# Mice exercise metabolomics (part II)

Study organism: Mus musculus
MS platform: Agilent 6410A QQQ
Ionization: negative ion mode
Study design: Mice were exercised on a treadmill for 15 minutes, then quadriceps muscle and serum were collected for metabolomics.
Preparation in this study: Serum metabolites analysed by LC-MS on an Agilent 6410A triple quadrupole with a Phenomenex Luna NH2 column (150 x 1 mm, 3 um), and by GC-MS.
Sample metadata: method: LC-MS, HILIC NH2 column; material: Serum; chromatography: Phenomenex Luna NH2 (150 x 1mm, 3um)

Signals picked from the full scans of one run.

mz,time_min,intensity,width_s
299.823,20.25,1.5e3,67
268.904,20.25,9.4e2,32
193.059,20.25,8.3e2,17
461.274,20.27,7.4e2,14
194.942,20.30,1.6e3,7
489.288,20.30,1.1e3,6
366.893,20.32,1.2e3,20
338.899,20.32,1.2e3,77
505.277,20.32,7.3e2,10
503.278,20.34,1.2e3,72
274.886,20.34,9.6e2,8
160.846,20.34,8.3e2,17
350.864,20.34,6.8e2,12
214.918,20.35,1.7e3,16
143.112,20.35,1.0e3,44
261.057,20.37,1.1e3,19
635.359,20.39,7.8e2,74
477.268,20.39,7.7e2,18
248.975,20.40,1.6e3,60
345.014,20.40,1.2e3,7
313.912,20.40,8.8e2,24
255.827,20.42,1.1e3,10
581.371,20.44,7.0e2,32
461.276,20.44,6.9e2,46
311.914,20.45,1.0e3,19
274.881,20.45,9.2e2,6
186.980,20.45,8.5e2,17
219.849,20.47,1.1e3,55
440.875,20.47,1.1e3,43
193.058,20.47,9.1e2,59
285.103,20.49,1.4e3,26
350.860,20.49,8.3e2,27
477.261,20.49,7.1e2,7
325.021,20.52,1.0e3,17
311.908,20.52,1.0e3,20
230.919,20.54,1.4e3,30
257.821,20.54,8.8e2,10
121.032,20.54,8.6e2,32
380.908,20.54,8.5e2,51
233.043,20.55,1.3e3,8
503.275,20.55,1.1e3,7
157.128,20.57,1.4e3,8
134.974,20.59,9.1e2,35
313.909,20.59,8.6e2,9
171.141,20.59,8.6e2,25
152.941,20.60,1.2e3,56
332.915,20.60,8.6e2,6
174.061,20.60,7.3e2,24
518.853,20.60,7.1e2,28
290.910,20.62,7.6e2,10
318.890,20.62,7.5e2,12
162.842,20.64,8.1e2,46
196.907,20.65,1.5e3,31
256.237,20.65,7.4e2,16
331.922,20.67,7.9e2,34
285.052,20.67,7.2e2,8
335.904,20.72,1.5e3,43
257.823,20.77,1.2e3,71
261.062,20.77,9.3e2,26
339.036,20.77,7.7e2,21
372.976,20.77,7.4e2,20
274.884,20.79,1.1e3,24
474.843,20.79,9.8e2,90
318.887,20.80,8.2e2,9
186.976,20.82,9.8e2,29
196.906,20.84,1.2e3,8
260.923,20.84,9.4e2,16
290.904,20.84,8.9e2,21
156.951,20.85,1.4e3,20
143.111,20.85,1.2e3,81
176.982,20.85,9.1e2,6
198.958,20.87,1.6e3,118
285.103,20.87,1.5e3,30
299.821,20.87,1.3e3,24
316.890,20.87,7.5e2,19
314.913,20.89,1.4e3,8
255.825,20.89,1.2e3,23
477.270,20.89,7.2e2,19
474.849,20.90,9.7e2,6
289.912,20.90,9.6e2,35
314.909,20.92,1.7e3,79
299.826,20.94,1.2e3,32
160.845,20.94,8.7e2,89
186.980,20.94,7.9e2,15
116.969,20.95,1.8e3,5
152.945,20.95,1.3e3,5
191.022,20.95,9.7e2,18
350.866,20.95,7.3e2,8
208.075,20.97,1.7e3,15
249.040,20.97,1.4e3,54
503.283,20.97,1.2e3,15
59.019,20.97,8.3e2,5
253.022,20.97,7.9e2,9
191.027,20.97,7.1e2,9
366.896,20.99,1.2e3,58
209.938,21.00,1.7e3,90
155.950,21.00,1.7e3,33
209.070,21.00,9.4e2,74
115.082,21.00,8.2e2,16
335.903,21.02,1.5e3,15
